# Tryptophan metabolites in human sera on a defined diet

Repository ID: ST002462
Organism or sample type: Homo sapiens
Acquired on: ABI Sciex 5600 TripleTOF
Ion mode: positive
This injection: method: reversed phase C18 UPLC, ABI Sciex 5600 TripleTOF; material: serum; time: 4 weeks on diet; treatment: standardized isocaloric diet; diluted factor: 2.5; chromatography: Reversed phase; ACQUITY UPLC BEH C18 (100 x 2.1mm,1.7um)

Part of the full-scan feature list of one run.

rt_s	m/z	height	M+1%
60	309.165	1.8e3	-
60	166.100	1.1e3	-
62	144.115	2.3e4	-
62	72.086	7.2e3	-
62	61.043	6.3e3	-
62	294.038	2.3e3	-
62	365.150	2.0e3	-
62	414.095	1.7e3	-
65	187.077	1.2e3	-
67	229.180	3.1e3	19
67	60.048	2.4e3	-
69	54.012	4.9e3	-
69	130.098	4.2e3	7
69	84.087	1.5e3	-
69	241.181	9.9e2	18
71	79.026	8.7e4	-
71	64.002	1.2e4	-
71	81.023	8.8e3	-
71	262.158	5.4e3	-
71	142.038	1.8e3	-
74	182.100	8.1e3	-
74	137.059	4.0e3	-
74	269.057	1.4e3	-
83	86.103	6.6e3	-
83	132.114	5.9e3	12
83	130.062	2.6e3	9
83	84.051	9.4e2	-
99	54.012	8.3e3	-
101	294.189	8.3e2	24
106	86.067	2.5e3	6
106	153.081	1.9e3	12
111	155.097	1.5e3	-
111	109.085	8.4e2	13
113	232.180	2.8e3	22
113	128.082	1.7e3	-
124	192.085	2.8e3	-
124	209.114	2.4e3	14
134	120.091	3.5e4	13
134	166.103	3.3e4	15
134	103.063	2.4e3	12
134	131.061	1.5e3	-
136	149.074	1.7e3	11
147	262.068	8.3e2	-
157	79.027	1.4e3	-
159	328.177	3.1e3	32
159	130.979	2.8e3	-
159	240.129	2.6e3	-
159	310.164	2.3e3	-
159	112.965	2.2e3	-
159	352.354	1.5e3	38
159	145.944	1.5e3	-
159	89.946	1.0e3	-
159	199.128	9.9e2	-
159	262.068	9.3e2	-
159	124.977	8.7e2	-
159	144.081	8.7e2	-
159	391.331	8.4e2	7
163	100.084	2.3e3	-
168	204.030	1.1e3	-
182	188.090	9.0e4	24
182	205.119	4.9e4	-
182	146.074	8.0e3	14
182	144.095	3.7e3	-
182	130.077	1.2e3	-
184	217.128	1.1e3	-
191	185.099	1.0e3	-
193	137.072	1.3e3	-
196	246.197	2.7e3	-
200	185.147	2.7e3	-
203	353.359	1.3e3	-
205	352.354	3.1e3	-
205	79.027	1.4e3	4
205	170.098	8.5e2	-
207	142.099	1.1e3	-
209	181.090	2.4e4	-
219	100.084	2.4e3	-
226	117.945	1.2e3	-
226	335.164	1.1e3	-
226	195.122	9.3e2	-
228	114.101	3.9e3	-
230	199.117	2.0e3	-
230	181.104	1.0e3	-
235	231.145	8.8e2	-
237	188.090	9.0e2	-
242	263.168	1.0e3	-
246	169.103	8.2e3	13
246	227.114	7.2e3	-
246	151.090	4.7e3	-
246	123.091	4.3e3	12
246	258.048	2.4e3	-
246	195.084	1.5e3	-
246	95.093	1.1e3	-
249	173.098	2.2e3	-
249	213.096	2.0e3	-
249	333.184	1.6e3	-
258	305.193	2.7e3	-
258	283.208	1.7e3	-
260	156.117	8.6e2	-
265	160.149	1.2e3	-
267	197.149	2.2e3	-
281	253.132	2.8e3	-
281	195.122	1.3e3	-
281	144.115	1.3e3	-
281	213.134	1.2e3	18
281	177.109	8.4e2	-
281	153.106	8.3e2	-
285	257.129	3.6e3	16
285	180.084	1.5e3	-
288	349.225	2.8e3	-
295	130.062	1.7e3	-
299	209.100	1.9e3	11
299	169.102	1.0e3	-
306	227.113	8.1e3	17
306	187.115	7.9e3	15
306	352.353	1.0e3	-
308	314.194	2.0e4	-
308	114.100	9.7e2	-
311	195.101	4.9e3	-
315	96.968	2.6e3	-
315	183.120	9.0e2	-
315	215.148	8.8e2	-
324	231.148	7.2e3	-
324	123.091	1.7e3	-
324	169.103	1.7e3	17
324	114.101	1.2e3	-
324	289.195	1.2e3	-
324	145.063	1.2e3	-
324	258.047	1.1e3	-
324	141.104	1.0e3	-
324	151.090	8.3e2	-
334	227.152	9.6e3	27
334	285.163	8.0e3	-
334	170.135	4.4e3	-
334	245.165	4.0e3	-
334	210.132	3.3e3	-
334	316.096	3.3e3	-
334	169.103	2.1e3	-
334	153.105	1.1e3	-
336	289.191	3.5e3	-
343	285.163	2.4e3	-
345	271.145	9.3e2	-
345	231.148	9.1e2	-
352	151.089	9.3e2	-
354	333.227	1.2e3	26
357	120.091	1.8e3	-
364	194.135	3.2e3	13
364	172.150	2.2e3	12
364	155.122	1.9e3	12
370	201.133	7.1e3	19
370	241.130	5.1e3	21
380	188.090	1.5e3	-
384	299.174	1.8e3	-
384	153.038	8.4e2	-
387	286.234	1.5e3	-
387	285.163	1.3e3	-
387	245.166	8.8e2	-
391	299.181	1.3e3	-
393	241.132	6.4e3	-
393	201.133	2.5e3	-
398	303.208	1.6e3	-
403	239.117	1.8e3	-
403	259.184	1.0e3	-
407	223.118	1.2e3	-
407	153.038	1.0e3	-
430	301.150	1.7e3	-
437	130.077	2.2e3	-
437	185.134	1.9e3	-
442	311.182	3.2e3	-
442	271.184	2.9e3	20
442	253.172	1.1e3	-
444	195.120	1.4e3	-
446	171.119	1.1e4	-
446	125.107	8.1e3	-
446	211.117	7.5e3	-
446	273.201	6.3e3	-
446	169.103	4.1e3	-
446	97.109	2.6e3	-
446	151.090	1.2e3	-
446	107.095	1.1e3	-
446	153.106	1.1e3	-
446	123.091	1.0e3	-
451	255.148	7.7e4	12
451	215.151	5.6e4	12
451	129.066	6.6e3	-
451	327.115	5.2e3	-
451	197.138	2.7e3	-
451	101.068	2.2e3	-
451	111.053	1.8e3	-
451	278.228	1.6e3	-
451	289.091	1.2e3	-
451	332.095	1.1e3	-
451	186.168	1.0e3	-
456	310.237	1.5e3	19
456	157.101	8.3e2	-
458	275.133	7.3e3	-
458	301.153	4.0e3	-
458	300.180	1.1e3	-
460	273.200	6.2e4	22
460	255.187	3.6e4	-
460	169.103	4.0e3	-
